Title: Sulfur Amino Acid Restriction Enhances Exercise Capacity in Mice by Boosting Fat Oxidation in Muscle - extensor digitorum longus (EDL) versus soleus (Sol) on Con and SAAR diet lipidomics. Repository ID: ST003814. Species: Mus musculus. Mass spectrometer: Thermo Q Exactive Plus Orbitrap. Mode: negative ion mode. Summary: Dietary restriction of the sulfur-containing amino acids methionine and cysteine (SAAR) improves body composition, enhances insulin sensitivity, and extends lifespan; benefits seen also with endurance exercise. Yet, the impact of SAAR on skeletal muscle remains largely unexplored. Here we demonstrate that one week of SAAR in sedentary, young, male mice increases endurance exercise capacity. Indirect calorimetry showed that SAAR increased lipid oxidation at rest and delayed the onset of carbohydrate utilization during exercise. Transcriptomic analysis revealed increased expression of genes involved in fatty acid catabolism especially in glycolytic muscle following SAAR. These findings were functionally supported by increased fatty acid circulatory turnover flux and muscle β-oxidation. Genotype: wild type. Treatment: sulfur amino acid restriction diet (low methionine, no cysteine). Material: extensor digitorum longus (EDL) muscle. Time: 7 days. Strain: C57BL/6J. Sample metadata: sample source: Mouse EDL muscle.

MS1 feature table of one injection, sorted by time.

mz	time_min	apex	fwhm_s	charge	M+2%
265.850	5.57	7.4e5	30	-	-
341.109	5.57	5.4e5	69	-	-
249.978	5.57	4.2e5	31	-	-
297.869	5.57	3.4e5	21	-	-
299.866	5.57	3.3e5	20	-	-
218.007	5.57	2.7e5	30	-	-
221.025	5.57	2.7e5	26	-	-
501.212	5.57	2.6e5	27	-	-
271.835	5.57	2.4e5	21	-	-
269.838	5.57	2.2e5	24	-	-
483.245	5.57	1.5e5	21	-	-
203.799	5.57	1.4e5	44	-	-
293.029	5.57	1.1e5	21	-	-
465.235	5.59	4.2e5	26	-	-
220.996	5.59	9.4e4	19	-	-
267.935	5.59	8.7e4	21	-	-
539.271	5.62	3.9e5	27	-	-
427.174	5.69	3.3e5	23	-	-
613.308	5.69	2.1e5	28	-	-
421.172	5.71	2.4e5	10	-	-
397.128	5.74	7.9e4	9	-	-
479.215	5.81	3.0e5	33	-	-
245.140	5.83	1.1e5	23	-	-
375.203	5.85	1.1e5	41	-	-
478.238	5.92	2.2e5	30	-	-
339.994	5.92	1.2e5	8	-	-
375.182	5.92	1.1e5	34	-	-
455.188	5.97	1.0e5	21	-	-
403.018	6.02	2.4e5	10	-	-
405.015	6.02	2.3e5	8	-	-
287.129	6.02	1.9e5	15	-	-
298.943	6.02	1.2e5	31	-	-
729.356	6.07	6.9e5	14	1	-
273.171	6.07	1.8e5	35	-	-
303.161	6.07	1.4e5	21	-	-
693.292	6.07	1.1e5	13	-	-
765.331	6.07	1.0e5	8	-	-
313.145	6.09	6.6e5	10	-	-
803.393	6.09	3.1e5	13	1	-
201.150	6.09	2.8e5	14	-	-
235.098	6.09	2.6e5	21	-	-
529.206	6.09	1.9e5	31	-	-
473.987	6.09	1.6e5	8	-	-
429.034	6.09	1.4e5	6	-	-
475.984	6.09	1.3e5	8	-	-
877.429	6.09	1.2e5	11	-	-
431.031	6.09	1.1e5	6	-	-
381.133	6.11	3.7e5	24	-	-
691.295	6.11	2.4e5	15	-	-
383.129	6.11	1.2e5	25	-	-
399.160	6.11	1.2e5	24	-	-
477.214	6.11	1.1e5	15	-	-
617.259	6.14	4.7e5	17	1	31
455.169	6.14	3.8e5	41	1	-
397.164	6.14	3.5e5	21	-	-
419.194	6.14	2.9e5	62	-	-
449.205	6.14	2.3e5	14	-	-
644.278	6.14	1.7e5	17	-	-
544.225	6.14	1.5e5	18	-	-
383.172	6.14	9.9e4	40	-	-
279.124	6.14	8.1e4	38	-	-
545.219	6.16	1.6e5	22	-	-
443.170	6.16	1.1e5	11	-	-
297.135	6.18	1.5e5	49	-	-
457.149	6.18	1.4e5	13	-	-
361.188	6.18	1.1e5	42	-	-
570.241	6.21	2.4e5	18	-	-
371.172	6.21	1.4e5	45	-	-
303.182	6.21	1.4e5	45	-	-
497.182	6.21	1.1e5	7	-	-
365.138	6.21	1.1e5	18	-	-
411.180	6.23	2.7e5	17	-	-
490.018	6.25	5.0e5	11	-	-
492.015	6.25	4.1e5	14	-	-
743.372	6.25	3.4e5	14	1	-
705.312	6.25	2.7e5	17	-	-
494.012	6.25	1.4e5	8	-	-
669.335	6.28	7.8e5	15	1	-
631.276	6.28	7.1e5	21	1	32
453.169	6.28	2.0e5	10	-	-
439.175	6.28	1.9e5	27	-	-
327.145	6.28	1.3e5	41	-	-
584.257	6.30	5.6e5	36	-	-
725.361	6.30	5.3e5	32	1	-
572.257	6.30	2.7e5	14	-	-
391.199	6.30	1.9e5	49	-	-
467.250	6.30	1.8e5	48	-	-
587.248	6.30	1.5e5	8	-	-
403.198	6.32	7.6e5	24	-	-
545.238	6.32	6.6e5	15	1	45
510.219	6.32	4.9e5	31	-	-
481.185	6.32	3.9e5	15	-	-
801.413	6.32	2.8e5	15	-	-
451.256	6.32	2.4e5	24	-	-
471.164	6.32	2.4e5	7	-	-
488.259	6.32	2.3e5	11	-	-
508.249	6.32	2.3e5	20	-	-
513.211	6.32	2.3e5	20	-	-
619.276	6.32	2.0e5	8	-	-
508.204	6.32	1.8e5	10	-	-
714.320	6.32	1.5e5	8	-	-
341.161	6.35	3.4e5	64	-	-
629.260	6.35	3.4e5	15	-	-
465.190	6.35	2.6e5	14	-	-
727.376	6.37	6.3e5	18	1	-
427.234	6.37	5.6e5	31	-	-
445.209	6.37	5.4e5	32	-	-
555.223	6.37	4.9e5	24	-	-
579.267	6.37	3.7e5	40	-	-
799.397	6.37	2.9e5	20	-	-
691.317	6.37	2.3e5	8	-	-
609.277	6.37	2.3e5	17	-	-
671.350	6.37	1.9e5	13	-	-
582.241	6.37	1.9e5	15	-	-
317.161	6.37	1.8e5	14	-	-
615.282	6.39	8.0e5	19	1	34
467.206	6.39	7.9e5	15	-	-
469.185	6.39	7.1e5	17	-	-
491.214	6.39	5.0e5	14	-	-
359.172	6.39	4.7e5	25	-	-
687.301	6.39	4.0e5	26	1	-
667.318	6.39	3.6e5	17	-	-
345.156	6.39	3.3e5	15	-	-
411.161	6.39	3.1e5	8	-	-
469.204	6.39	2.3e5	11	-	-
761.337	6.39	2.3e5	15	-	-
471.183	6.39	2.1e5	13	-	-
385.188	6.39	2.1e5	22	-	-
585.234	6.39	1.9e5	13	-	-
531.317	6.39	1.8e5	8	-	-
597.313	6.42	4.2e5	18	-	-
689.318	6.42	4.1e5	17	-	-
287.187	6.42	4.1e5	24	-	-
387.203	6.42	3.8e5	52	-	-
685.329	6.42	2.9e5	10	-	-
716.336	6.42	2.4e5	15	-	-
435.187	6.42	2.4e5	7	-	-
455.206	6.42	2.4e5	20	-	-
377.219	6.42	2.3e5	24	-	-
763.353	6.42	2.1e5	11	-	-
462.244	6.42	2.1e5	10	-	-
487.218	6.42	2.0e5	21	-	-
497.216	6.42	1.9e5	8	-	-
541.243	6.44	7.9e5	28	1	35
221.082	6.44	4.0e5	13	-	-
951.466	6.44	3.5e5	7	-	-
337.239	6.44	3.2e5	15	-	-
473.198	6.44	3.1e5	21	-	-
449.195	6.44	3.0e5	7	-	-
643.274	6.44	3.0e5	17	-	-
431.193	6.44	2.6e5	20	-	-
361.224	6.44	2.6e5	15	-	-
591.266	6.44	2.0e5	17	-	-
611.293	6.46	7.0e5	11	-	-
357.192	6.46	6.5e5	29	-	-
411.239	6.46	5.9e5	50	-	-
839.368	6.46	5.7e5	7	-	-
473.986	6.46	5.1e5	8	-	-
783.403	6.46	5.0e5	19	-	-
711.381	6.46	4.8e5	18	-	-
389.183	6.46	3.2e5	39	-	-
427.175	6.46	3.2e5	13	-	-
498.220	6.46	3.1e5	20	-	-
785.418	6.46	2.7e5	13	-	-
425.219	6.46	2.6e5	24	-	-
540.230	6.46	2.6e5	21	-	-
723.345	6.46	2.5e5	15	-	-
387.167	6.46	2.4e5	15	-	-
626.306	6.46	2.2e5	17	-	-
313.202	6.48	7.7e5	38	-	-
285.171	6.48	7.4e5	38	-	-
637.344	6.48	7.4e5	24	1	-
227.129	6.48	7.2e5	29	-	-
613.265	6.48	7.1e5	31	1	-
573.233	6.48	6.9e5	12	-	-
287.223	6.48	5.3e5	14	-	-
609.312	6.48	5.2e5	39	-	-
357.229	6.48	4.9e5	61	-	-
475.983	6.48	4.7e5	6	-	-
585.311	6.48	4.6e5	7	-	-
581.318	6.48	4.6e5	17	-	-
535.241	6.48	4.3e5	25	-	-
599.287	6.48	4.3e5	29	-	-
745.342	6.48	4.1e5	17	-	-
477.199	6.48	4.0e5	8	-	-
600.251	6.48	3.8e5	11	-	-
529.242	6.48	3.7e5	17	-	-
792.351	6.48	3.7e5	7	-	-
647.269	6.48	3.7e5	8	-	-
383.208	6.48	3.6e5	50	-	-
673.324	6.48	3.5e5	14	-	-
625.344	6.48	3.1e5	14	-	-
695.386	6.48	2.8e5	19	-	-
367.177	6.48	2.7e5	15	-	-
857.440	6.48	2.6e5	13	-	-
575.229	6.48	2.3e5	6	-	-
709.328	6.48	2.2e5	15	-	-
603.280	6.48	2.1e5	11	-	-
229.181	6.51	7.9e5	10	-	-
415.234	6.51	5.9e5	31	-	-
